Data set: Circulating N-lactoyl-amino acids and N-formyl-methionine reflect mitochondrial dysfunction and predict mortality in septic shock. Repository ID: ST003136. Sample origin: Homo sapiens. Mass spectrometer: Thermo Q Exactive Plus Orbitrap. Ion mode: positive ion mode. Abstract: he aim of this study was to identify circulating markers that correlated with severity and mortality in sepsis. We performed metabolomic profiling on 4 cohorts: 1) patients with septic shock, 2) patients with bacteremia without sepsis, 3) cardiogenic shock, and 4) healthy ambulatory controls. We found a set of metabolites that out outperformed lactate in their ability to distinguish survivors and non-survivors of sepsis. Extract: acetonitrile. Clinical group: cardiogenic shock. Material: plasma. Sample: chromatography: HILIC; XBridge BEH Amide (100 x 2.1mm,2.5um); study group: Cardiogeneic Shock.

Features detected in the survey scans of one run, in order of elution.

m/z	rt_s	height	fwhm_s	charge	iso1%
172.108	452	1.2e5	10	-	-
226.988	452	4.0e4	64	-	-
451.005	452	4.0e4	65	-	-
472.985	452	3.6e4	47	-	-
155.129	452	3.6e4	12	-	-
204.148	453	4.0e5	10	1	5
188.116	453	1.3e5	6	-	-
375.224	453	8.2e4	5	-	-
71.060	453	6.8e4	12	-	-
184.920	453	6.2e4	64	-	-
250.892	453	5.2e4	63	-	-
318.060	453	4.3e4	70	-	-
225.132	453	4.3e4	10	-	-
132.077	453	3.5e4	6	-	-
259.140	454	7.3e4	13	-	-
70.065	454	7.2e4	13	-	-
244.166	454	6.9e4	13	-	-
146.926	454	3.7e4	59	-	-
399.145	457	2.5e5	18	1	15
219.170	457	5.8e4	10	-	-
203.053	457	4.7e4	12	-	-
258.980	457	4.4e4	66	-	-
226.905	457	4.3e4	54	-	-
180.895	457	3.8e4	60	-	-
186.912	458	1.2e5	53	-	-
242.642	460	4.1e4	9	-	-
457.021	463	4.6e4	85	-	-
469.197	463	3.7e4	10	-	-
233.150	465	7.2e4	18	-	-
218.150	465	7.1e4	13	-	-
160.902	466	7.7e4	59	-	-
224.139	467	7.2e4	16	-	-
154.061	467	3.7e4	10	-	-
188.140	469	2.4e5	10	-	-
202.886	470	4.9e4	42	-	-
252.972	470	3.5e4	65	-	-
239.002	473	9.6e4	60	-	-
279.686	473	5.8e4	17	2	27
465.968	473	3.6e4	35	-	-
142.948	474	6.0e5	44	-	-
164.930	474	4.5e5	46	-	-
221.150	474	4.4e5	8	1	10
180.904	474	1.5e5	45	-	-
389.973	474	1.4e5	69	-	-
289.151	474	1.4e5	10	-	-
236.998	474	1.3e5	94	-	-
214.032	474	7.1e4	68	-	-
242.908	474	5.8e4	32	-	-
220.926	475	1.5e5	33	-	-
293.171	475	8.9e4	8	-	-
239.139	475	7.0e4	9	-	-
284.889	475	4.1e4	40	-	-
204.134	476	1.4e5	9	-	-
262.907	476	9.2e4	35	-	-
487.950	476	4.7e4	33	-	-
88.076	478	4.8e5	77	-	-
118.123	478	2.9e5	103	-	-
367.991	478	2.1e5	78	-	-
174.124	478	1.8e5	19	-	-
144.113	478	1.5e5	10	-	-
190.132	478	1.2e5	9	-	-
158.922	478	8.9e4	309	-	-
361.020	478	7.4e4	35	-	-
405.947	478	4.2e4	49	-	-
172.108	478	3.9e4	6	-	-
70.065	479	3.5e5	5	-	-
78.956	479	6.3e4	70	-	-
89.107	479	3.5e4	30	-	-
75.055	480	5.2e5	71	-	-
158.092	480	5.0e5	5	-	-
157.108	480	8.5e4	5	-	-
211.117	480	6.0e4	9	-	-
112.087	481	1.2e5	5	-	-
297.020	481	6.9e4	11	-	-
74.023	481	5.3e4	7	-	-
500.081	481	4.3e4	10	-	-
132.077	481	3.5e4	40	-	-
127.098	483	1.0e6	5	-	-
219.083	483	4.5e5	9	1	8
235.057	483	1.2e5	10	-	-
217.054	483	9.6e4	9	-	-
295.078	483	9.5e4	11	-	-
175.146	483	9.3e4	20	-	-
253.096	483	7.3e4	12	-	-
179.090	483	7.3e4	9	-	-
129.114	483	6.8e4	12	-	-
520.121	483	6.2e4	9	-	-
241.065	483	5.7e4	7	-	-
489.191	483	5.2e4	7	-	-
542.103	483	5.0e4	9	-	-
491.169	483	4.7e4	11	-	-
141.114	483	4.5e4	10	-	-
259.064	483	4.5e4	5	-	-
233.027	483	4.4e4	6	-	-
333.033	483	3.9e4	9	-	-
373.155	483	3.8e4	6	-	-
116.082	483	3.8e4	323	-	-
325.047	483	3.6e4	6	-	-
172.152	483	3.6e4	23	-	-
155.079	484	3.6e5	33	1	9
